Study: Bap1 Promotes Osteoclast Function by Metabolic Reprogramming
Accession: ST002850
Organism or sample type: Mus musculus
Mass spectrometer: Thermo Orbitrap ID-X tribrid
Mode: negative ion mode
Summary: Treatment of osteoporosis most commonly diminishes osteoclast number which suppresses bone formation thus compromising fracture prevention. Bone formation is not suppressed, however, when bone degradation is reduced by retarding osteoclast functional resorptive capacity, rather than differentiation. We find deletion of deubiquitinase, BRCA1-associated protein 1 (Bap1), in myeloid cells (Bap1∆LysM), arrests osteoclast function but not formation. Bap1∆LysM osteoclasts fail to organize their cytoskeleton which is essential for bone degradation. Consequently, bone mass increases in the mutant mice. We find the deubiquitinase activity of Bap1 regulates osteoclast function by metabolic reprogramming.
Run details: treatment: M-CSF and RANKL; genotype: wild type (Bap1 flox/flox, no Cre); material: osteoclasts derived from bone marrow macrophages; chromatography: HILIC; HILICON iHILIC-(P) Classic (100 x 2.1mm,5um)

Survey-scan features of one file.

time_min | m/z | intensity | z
0.18 | 80.965 | 2.1e4 | -
0.18 | 123.902 | 1.6e4 | -
0.18 | 93.035 | 1.2e4 | -
0.18 | 148.040 | 1.1e4 | -
0.18 | 103.015 | 5.8e3 | -
0.18 | 91.040 | 5.6e3 | -
0.18 | 103.004 | 4.6e3 | -
0.18 | 125.899 | 4.5e3 | -
0.18 | 127.897 | 3.2e3 | -
0.18 | 71.014 | 2.7e3 | -
0.18 | 107.050 | 2.5e3 | -
0.18 | 125.024 | 2.3e3 | -
0.18 | 87.020 | 2.2e3 | -
0.18 | 108.057 | 2.1e3 | -
0.18 | 120.045 | 1.7e3 | -
0.18 | 94.978 | 1.6e3 | -
0.18 | 151.040 | 1.6e3 | -
0.18 | 135.056 | 1.4e3 | -
0.22 | 93.001 | 2.0e4 | -
0.22 | 75.009 | 1.0e4 | -
0.22 | 101.024 | 9.0e3 | -
0.22 | 124.040 | 5.8e3 | -
0.22 | 93.019 | 3.9e3 | -
0.22 | 112.040 | 3.4e3 | -
0.22 | 212.835 | 3.3e3 | -
0.22 | 113.024 | 2.8e3 | -
0.22 | 150.056 | 2.7e3 | -
0.22 | 111.045 | 2.4e3 | -
0.22 | 120.066 | 2.3e3 | -
0.22 | 151.051 | 2.2e3 | -
0.22 | 111.009 | 1.9e3 | -
0.22 | 97.029 | 1.8e3 | -
0.22 | 157.052 | 1.8e3 | -
0.22 | 99.008 | 1.7e3 | -
0.22 | 153.092 | 1.5e3 | -
0.22 | 163.051 | 1.5e3 | -
0.22 | 213.113 | 1.4e3 | -
0.25 | 116.934 | 2.9e4 | -
0.25 | 89.024 | 2.2e4 | -
0.25 | 132.929 | 1.8e4 | -
0.25 | 91.030 | 1.4e4 | -
0.25 | 130.087 | 1.3e4 | -
0.25 | 100.986 | 1.2e4 | -
0.25 | 85.030 | 7.9e3 | -
0.25 | 146.926 | 5.9e3 | -
0.25 | 270.813 | 3.4e3 | -
0.25 | 115.076 | 2.7e3 | -
0.25 | 336.327 | 2.7e3 | -
0.25 | 122.025 | 2.5e3 | -
0.25 | 138.987 | 2.2e3 | -
0.25 | 105.046 | 2.1e3 | -
0.25 | 139.076 | 1.9e3 | -
0.25 | 137.061 | 1.6e3 | -
0.25 | 199.061 | 1.5e3 | -
0.28 | 154.947 | 2.5e4 | -
0.28 | 74.025 | 1.8e4 | -
0.28 | 116.035 | 9.7e3 | -
0.28 | 87.045 | 7.3e3 | -
0.28 | 91.024 | 3.4e3 | -
0.28 | 141.021 | 3.1e3 | -
0.28 | 270.102 | 2.3e3 | -
0.28 | 97.066 | 2.2e3 | -
0.28 | 201.077 | 2.2e3 | -
0.28 | 518.849 | 1.7e3 | -
0.28 | 172.098 | 1.4e3 | -
0.31 | 235.954 | 1.0e4 | -
0.31 | 585.341 | 4.8e3 | 1
0.31 | 585.345 | 4.4e3 | 1
0.31 | 161.045 | 2.9e3 | -
0.31 | 108.045 | 2.8e3 | -
0.31 | 174.957 | 2.6e3 | -
0.31 | 358.880 | 2.6e3 | -
0.31 | 199.134 | 1.4e3 | -
0.31 | 154.026 | 1.3e3 | -
0.31 | 320.895 | 1.3e3 | -
0.31 | 128.072 | 1.3e3 | -
0.34 | 113.061 | 5.4e3 | -
0.34 | 120.057 | 3.8e3 | -
0.34 | 147.030 | 3.6e3 | -
0.34 | 170.082 | 1.9e3 | -
0.37 | 99.926 | 1.7e4 | -
0.37 | 470.009 | 1.4e3 | -
0.41 | 129.019 | 5.6e3 | -
0.41 | 135.971 | 4.2e3 | -
0.41 | 233.103 | 2.1e3 | -
0.41 | 172.063 | 2.1e3 | -
0.41 | 338.895 | 1.9e3 | -
0.41 | 169.062 | 1.6e3 | -
0.41 | 186.114 | 1.6e3 | -
0.41 | 91.024 | 1.6e3 | -
0.41 | 184.062 | 1.4e3 | -
0.44 | 128.035 | 3.2e4 | 1
0.44 | 170.997 | 7.6e3 | -
0.44 | 161.045 | 3.4e3 | -
0.44 | 156.944 | 2.8e3 | -
0.44 | 127.040 | 2.5e3 | -
0.44 | 117.046 | 1.5e3 | -
0.44 | 153.067 | 1.3e3 | -
0.44 | 211.098 | 1.3e3 | -
0.47 | 154.947 | 2.5e4 | -
